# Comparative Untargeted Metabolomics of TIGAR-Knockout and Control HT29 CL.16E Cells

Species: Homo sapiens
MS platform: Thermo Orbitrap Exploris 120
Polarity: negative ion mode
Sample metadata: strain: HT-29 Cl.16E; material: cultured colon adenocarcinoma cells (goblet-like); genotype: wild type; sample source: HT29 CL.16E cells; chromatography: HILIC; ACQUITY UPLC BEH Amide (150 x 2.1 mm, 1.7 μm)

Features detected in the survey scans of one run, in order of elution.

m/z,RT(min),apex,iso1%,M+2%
397.2261,0.58,3.8e6,-,-
187.0071,0.58,3.7e6,-,-
266.1475,0.58,3.2e6,-,-
731.4596,0.58,2.5e6,52,-
183.0114,0.58,2.3e6,-,-
197.0204,0.58,2.2e6,-,-
531.3031,0.58,2.0e6,-,-
425.2574,0.58,1.9e6,44,-
367.2306,0.58,1.9e6,25,-
535.2826,0.58,1.6e6,-,-
478.1996,0.58,1.3e6,-,-
211.0360,0.58,1.2e6,-,-
439.1887,0.58,1.0e6,-,-
430.0236,0.58,9.2e5,-,-
395.2621,0.58,8.9e5,-,-
118.3215,0.58,8.6e5,-,-
549.2869,0.58,8.1e5,-,-
237.1167,0.58,7.0e5,-,-
507.3877,0.58,6.8e5,-,-
203.0020,0.58,6.6e5,-,-
404.1975,0.58,5.6e5,-,-
203.0866,0.59,4.2e6,-,-
665.3553,0.59,3.9e6,43,-
799.4746,0.59,3.0e6,58,-
813.4903,0.59,1.6e6,-,-
459.2303,0.59,1.5e6,-,-
777.4800,0.59,1.3e6,38,-
605.3550,0.59,1.3e6,-,-
79.9573,0.59,1.1e6,-,-
469.2837,0.59,1.0e6,-,-
431.2257,0.59,9.4e5,-,-
409.2261,0.59,8.2e5,-,-
95.9801,0.59,8.2e5,-,-
367.2156,0.59,7.5e5,-,-
335.2263,0.59,6.1e5,-,-
389.1786,0.59,4.9e5,-,-
183.0047,0.59,5.9e6,-,-
651.3758,0.59,4.0e6,57,-
353.2148,0.59,3.8e6,25,-
172.9914,0.59,3.6e6,-,-
623.3446,0.59,2.9e6,28,-
485.2819,0.59,2.7e6,37,-
665.3913,0.59,2.6e6,44,-
591.3393,0.59,2.5e6,41,-
337.1844,0.59,2.5e6,25,43
785.4585,0.59,2.4e6,73,-
475.2616,0.59,2.4e6,31,-
577.3237,0.59,2.1e6,-,-
385.0381,0.59,2.0e6,-,-
277.1445,0.59,1.7e6,-,-
430.0598,0.59,1.5e6,-,-
497.2940,0.59,1.5e6,-,-
294.0654,0.59,1.3e6,-,-
463.2883,0.59,1.2e6,-,-
382.2345,0.59,1.1e6,-,-
365.1762,0.59,1.1e6,-,-
79.9565,0.59,1.0e6,-,-
423.2783,0.59,8.8e5,-,-
423.1937,0.59,7.9e5,-,-
81.2964,0.59,7.2e5,-,-
379.1919,0.59,7.0e5,-,-
77.7925,0.59,6.9e5,-,-
369.0433,0.59,5.8e5,-,-
226.0180,0.59,4.7e5,-,-
637.3600,0.60,4.6e6,40,-
183.0121,0.60,3.1e6,-,-
481.2992,0.60,3.0e6,43,-
249.1496,0.60,2.6e6,-,-
403.1944,0.60,2.0e6,-,-
182.0095,0.60,1.9e6,-,-
651.3394,0.60,1.9e6,25,-
213.9638,0.60,1.6e6,-,-
118.9926,0.60,1.6e6,-,-
771.4419,0.60,1.4e6,-,-
609.3287,0.60,1.1e6,-,-
679.3704,0.60,9.3e5,-,-
162.9824,0.60,8.5e5,-,-
637.3235,0.60,6.3e5,-,-
138.0197,0.60,6.0e5,-,-
537.2622,0.60,5.3e5,-,-
323.1688,0.60,4.8e6,14,48
309.1530,0.60,3.5e6,18,17
283.1373,0.60,2.4e6,24,-
461.0293,0.60,2.3e6,-,-
441.2523,0.60,1.1e6,-,-
251.0959,0.60,8.9e5,-,-
659.3424,0.60,8.3e5,-,-
385.0746,0.60,7.9e5,-,-
209.0675,0.60,6.6e5,-,-
361.1320,0.60,5.4e5,-,-
209.0853,0.60,4.9e5,-,-
226.8303,0.61,2.5e6,-,-
283.1105,0.61,2.5e6,-,-
269.1217,0.61,2.3e6,-,-
262.0957,0.61,2.1e6,-,-
295.1374,0.61,1.9e6,-,-
96.9601,0.61,1.5e6,-,-
112.9856,0.61,4.6e6,-,-
188.9054,0.61,1.7e6,-,-
351.1605,0.61,1.0e6,-,-
223.0285,0.61,8.1e5,-,-
355.1944,0.61,6.4e5,-,-
380.7134,0.61,2.7e6,-,-
653.3013,0.61,2.0e6,-,-
511.1829,0.61,1.1e6,-,-
341.1785,0.61,9.7e5,-,-
303.2000,0.61,9.3e5,-,-
236.0962,0.61,7.4e5,-,-
809.3427,0.61,6.6e5,-,-
823.3587,0.61,6.4e5,-,-
321.1741,0.61,5.8e5,-,-
255.0878,0.62,4.4e6,-,-
249.0779,0.62,4.2e6,29,-
181.0506,0.62,2.1e6,-,-
275.1687,0.62,1.4e6,-,-
215.8377,0.62,5.0e5,-,-
152.9863,0.62,4.9e5,-,-
243.0558,0.62,4.8e5,-,-
242.0129,0.62,2.1e6,13,-
242.0702,0.62,9.7e5,-,-
234.0644,0.62,9.7e5,-,-
126.9089,0.62,8.5e5,-,-
247.0722,0.62,7.8e5,-,-
524.2420,0.62,7.0e5,-,-
277.1843,0.62,6.9e5,-,-
213.0121,0.62,6.5e5,-,-
522.2262,0.62,6.0e5,-,-
268.1303,0.62,5.8e5,-,-
84.9512,0.63,2.8e6,-,-
483.1514,0.63,1.7e6,-,-
519.1491,0.63,1.0e6,33,-
327.1636,0.63,7.9e5,-,-
95.9802,0.63,5.4e5,-,-
502.2574,0.63,5.2e5,-,-
207.0121,0.63,5.6e6,9,5
188.0386,0.63,2.6e6,-,-
390.2678,0.63,1.3e6,-,-
225.0452,0.63,1.2e6,-,-
240.0561,0.63,7.3e5,-,-
126.9084,0.63,7.3e5,-,-
843.5179,0.63,5.3e5,48,-
243.4984,0.64,6.0e6,21,-
388.2522,0.64,8.7e5,24,-
817.5026,0.64,8.6e5,53,-
367.0640,0.64,6.2e5,-,-
91.0581,0.64,5.0e5,-,-
791.4868,0.64,4.1e6,47,-
80.9652,0.64,2.7e6,-,-
146.9659,0.64,7.9e5,-,-
805.5023,0.64,7.0e5,42,-
396.1458,0.64,4.8e5,-,-
793.5033,0.65,1.9e6,66,17
227.9972,0.65,1.8e6,-,-
273.1344,0.65,7.6e5,15,-
362.2364,0.65,5.1e5,-,-
188.0387,0.65,4.6e6,9,-
240.0262,0.65,2.2e6,11,-
182.0458,0.65,6.5e5,-,-
773.5338,0.66,2.3e6,47,10
110.9758,0.66,5.6e5,-,-
745.5026,0.66,2.9e6,42,13
717.4712,0.67,9.6e5,44,-
719.4874,0.67,6.0e5,41,-
371.0589,0.67,5.7e6,19,5
137.0244,0.67,1.9e6,-,-
204.9812,0.68,5.2e6,6,5
339.0650,0.68,4.5e6,15,5
161.9136,0.68,9.9e5,-,-
174.0230,0.68,8.9e5,-,-
476.2780,0.68,6.7e5,23,-
474.2624,0.68,6.1e5,-,-
171.0121,0.68,4.7e5,-,-
182.0459,0.68,3.4e6,8,-
182.0207,0.68,8.1e5,8,-
325.1575,0.69,8.4e5,19,-
264.1089,0.69,7.7e5,13,-
369.0559,0.69,6.6e5,-,-
138.0561,0.69,4.9e5,-,-
146.9660,0.69,2.6e6,-,-
80.9652,0.69,1.9e6,-,-
228.0262,0.69,1.5e6,9,-
354.1082,0.69,8.2e5,12,-
373.1360,0.69,6.8e5,17,-
193.0904,0.70,1.3e6,8,-
133.9918,0.70,2.0e6,-,-
94.9806,0.70,4.8e6,-,-
269.1390,0.70,3.7e6,16,-
136.9914,0.70,5.1e5,-,-
125.0164,0.71,2.2e6,11,37
184.9612,0.71,5.3e6,-,-
197.0011,0.71,1.2e6,13,34
557.3003,0.71,1.0e6,24,-
313.2386,0.72,8.4e5,17,-
271.2279,0.73,1.5e6,16,-
248.0484,0.73,6.0e5,-,-
119.0170,0.73,2.0e6,-,-
79.9573,0.73,1.2e6,-,-
277.1446,0.73,9.6e5,20,-
119.9761,0.74,1.3e6,-,-
747.5184,0.74,5.5e6,41,11
122.9758,0.74,5.2e6,-,-
199.0612,0.74,2.2e6,11,-
181.0506,0.74,2.0e6,11,-
745.5026,0.74,1.5e6,48,-
276.0296,0.74,7.7e5,-,-
719.4870,0.75,1.6e6,40,-
140.9863,0.75,9.4e5,-,-
717.4712,0.75,7.0e5,41,-
349.0784,0.75,6.0e5,-,-
76.9700,0.75,4.5e6,-,-
482.2943,0.75,4.9e5,-,-
155.0714,0.76,6.7e5,-,-
76.9700,0.76,3.9e6,-,-
153.9816,0.76,9.7e5,-,-
241.0250,0.76,6.6e5,-,-
268.0439,0.77,1.8e6,17,-
405.0953,0.77,2.7e6,26,9
178.8441,0.77,1.2e6,-,-
182.8251,0.77,7.7e5,-,-
116.9286,0.78,2.0e6,-,-
142.9173,0.78,1.9e6,-,-
284.9744,0.78,1.8e6,-,-
203.0866,0.78,1.2e6,-,-
221.5076,0.78,5.2e5,-,-
202.0788,0.78,3.8e6,15,-
140.9193,0.78,2.0e6,-,-
286.9724,0.78,1.6e6,-,-
164.9550,0.78,6.5e5,-,-
595.1771,0.78,6.0e5,31,-
302.9464,0.78,5.1e5,-,-
71.0138,0.79,7.8e5,-,-
114.9582,0.79,6.0e5,-,-
311.1501,0.79,5.5e5,-,-
494.2142,0.79,5.2e5,-,-
356.2623,0.79,5.0e6,20,5
76.9700,0.79,4.6e6,-,-
115.0401,0.79,1.9e6,-,-
99.0088,0.79,1.1e6,-,-
180.8421,0.79,9.6e5,-,-
354.2466,0.79,4.1e6,25,5
353.0483,0.79,3.2e6,19,-
557.2718,0.79,6.6e5,-,-
258.0229,0.79,4.9e5,-,-
580.2682,0.80,9.5e5,45,-
115.0037,0.80,8.3e5,-,-
221.0222,0.80,1.6e6,-,-
76.9700,0.81,4.7e6,-,-
556.2683,0.81,2.0e6,-,-
342.2466,0.81,1.8e6,24,-
206.0207,0.81,9.3e5,-,-
160.9115,0.81,8.2e5,-,-
151.0071,0.81,7.4e5,-,-
570.2839,0.81,7.1e5,38,-
582.2840,0.81,5.4e5,46,-
665.4035,0.81,5.0e5,-,-
534.2840,0.81,2.5e6,28,-
119.0170,0.81,2.4e6,-,-
554.2524,0.81,1.8e6,34,-
162.9579,0.81,1.7e6,-,-
548.2994,0.81,7.4e5,26,-
568.2680,0.81,7.3e5,26,-
144.9618,0.81,5.6e5,-,-
122.9758,0.82,5.2e6,-,-
388.1550,0.82,2.0e6,-,-
165.0193,0.82,1.1e6,-,-
314.2160,0.82,9.4e5,19,-
532.2681,0.82,5.1e5,-,-
170.9969,0.82,4.9e5,-,-
76.9700,0.82,4.7e6,-,-
251.1418,0.82,2.0e6,14,-
447.1340,0.82,1.9e6,21,-
221.0819,0.82,6.0e5,-,-
248.1140,0.82,5.8e5,-,-
506.2522,0.83,1.3e6,31,-
336.0201,0.83,4.8e5,-,-
472.2186,0.83,4.0e6,24,11
520.2681,0.83,5.7e5,-,-
300.2003,0.83,4.8e5,-,-
299.1418,0.84,1.9e6,17,-
524.2419,0.84,1.1e6,30,-
196.0171,0.84,1.0e6,-,-
271.2279,0.84,5.5e5,-,-
119.0170,0.84,2.6e6,-,-
129.0194,0.84,8.7e5,-,-
198.5133,0.84,7.6e5,-,-
187.1340,0.84,6.7e5,-,-
211.0361,0.84,2.7e6,11,-
116.9286,0.85,1.9e6,-,-
94.9654,0.85,1.2e6,-,-
502.2574,0.85,8.9e5,36,-
566.4427,0.85,6.9e5,32,-
420.0155,0.85,5.3e5,29,-
139.0765,0.85,4.6e6,-,-
327.2331,0.85,1.9e6,-,-
548.2418,0.85,7.5e5,37,-
187.0612,0.85,6.3e5,-,-
122.9758,0.86,4.9e6,-,-
221.1547,0.86,9.0e5,13,-
388.1549,0.86,5.1e6,26,4
433.3320,0.86,1.7e6,29,-
538.4113,0.86,1.6e6,35,-
236.1054,0.86,1.5e6,14,-
210.9996,0.86,9.6e5,-,-
76.9700,0.87,4.7e6,-,-
522.2262,0.87,7.8e5,40,-
367.3576,0.87,4.9e5,24,-
209.0950,0.88,4.8e5,-,-
339.3263,0.88,7.5e5,26,-
365.3420,0.88,4.9e5,31,-
303.2331,0.89,1.7e6,22,-
199.0612,0.89,1.3e6,-,-
301.2174,0.89,6.6e5,-,-
311.2956,0.90,2.0e6,21,-
329.2487,0.90,7.1e5,31,-
309.2800,0.90,7.8e5,19,-
213.0517,0.91,2.7e6,-,-
409.3108,0.91,2.2e6,26,-
385.2525,0.91,7.3e5,-,-
154.9474,0.91,6.0e5,-,-
76.9700,0.91,4.9e6,-,-
981.2070,0.91,1.0e6,47,-
917.1949,0.92,1.7e6,35,10
641.3655,0.92,6.7e5,26,-
96.9774,0.92,5.2e5,-,-
853.1824,0.92,3.4e6,35,-
94.9654,0.92,1.5e6,-,-
805.1649,0.92,1.4e6,31,-
528.2731,0.92,9.1e5,-,-
368.0270,0.92,8.2e5,-,-
869.1774,0.92,7.3e5,28,-
379.2516,0.92,5.0e5,-,-
789.1701,0.93,4.9e6,29,6
239.0597,0.93,2.9e6,9,10
677.1401,0.93,2.1e6,24,-
91.0220,0.93,2.0e6,-,-
741.1526,0.93,1.8e6,21,-
313.0785,0.93,1.2e6,-,-
250.1449,0.93,1.1e6,24,-
224.0280,0.93,8.2e5,-,-
699.1337,0.93,7.6e5,-,-
244.1377,0.93,6.8e5,-,-
552.2731,0.93,5.4e5,42,-
279.2330,0.93,5.4e6,18,-
269.2486,0.93,5.4e6,19,-
165.0408,0.93,3.2e6,-,-
267.2330,0.93,3.0e6,22,-
170.9969,0.93,8.9e5,-,-
297.0471,0.93,7.2e5,-,-
223.0284,0.93,4.9e6,6,11
139.0765,0.93,4.9e6,-,-
613.1277,0.93,1.5e6,-,-
149.0096,0.93,1.1e6,-,-
366.0300,0.93,7.7e5,-,-
535.1324,0.94,1.4e6,21,-
549.1153,0.94,7.5e5,-,-
635.1215,0.94,7.0e5,-,-
515.1260,0.94,7.0e5,-,-
166.0509,0.94,6.8e5,-,-
635.1623,0.94,6.3e5,-,-
579.1387,0.94,5.8e5,-,-
136.9485,0.94,5.4e5,-,-
533.1202,0.94,3.5e6,16,-
605.4059,0.94,1.1e6,42,-
471.1196,0.94,1.1e6,28,-
215.0925,0.94,7.2e5,-,-
209.0950,0.94,6.3e5,-,-
464.9910,0.94,5.3e5,-,-
99.0087,0.95,1.2e6,-,-
506.2887,0.95,1.1e6,27,-
172.9579,0.95,6.2e5,-,-
295.2253,0.95,5.8e5,-,-
571.1498,0.95,5.6e5,-,-
477.2621,0.95,5.5e5,-,-
469.1074,0.95,5.5e5,-,-
451.1131,0.95,5.0e5,-,-
202.0788,0.95,3.8e6,17,-
232.9681,0.95,3.0e6,16,30
341.2691,0.95,2.8e6,24,-
697.3915,0.95,2.8e6,33,-
239.2016,0.95,2.0e6,18,-
342.2466,0.95,1.8e6,20,-
526.2574,0.95,1.3e6,26,-
177.0921,0.95,1.3e6,18,-
203.0866,0.95,1.1e6,-,-
277.1810,0.95,9.2e5,-,-
185.1183,0.95,7.0e5,-,-
351.2203,0.95,6.5e5,-,-
277.2173,0.95,6.5e5,-,-
569.3078,0.95,6.1e5,-,-
180.0336,0.95,5.9e5,-,-
507.1373,0.95,5.7e5,-,-
407.2950,0.95,5.6e5,-,-
267.1154,0.95,5.4e5,-,-
425.3057,0.95,5.0e5,-,-
76.9701,0.96,4.8e6,-,-
119.0170,0.96,3.1e6,-,-
152.0353,0.96,2.2e6,-,-
165.0193,0.96,1.5e6,-,-
159.1026,0.96,9.2e5,-,-
179.0348,0.96,5.2e5,-,-
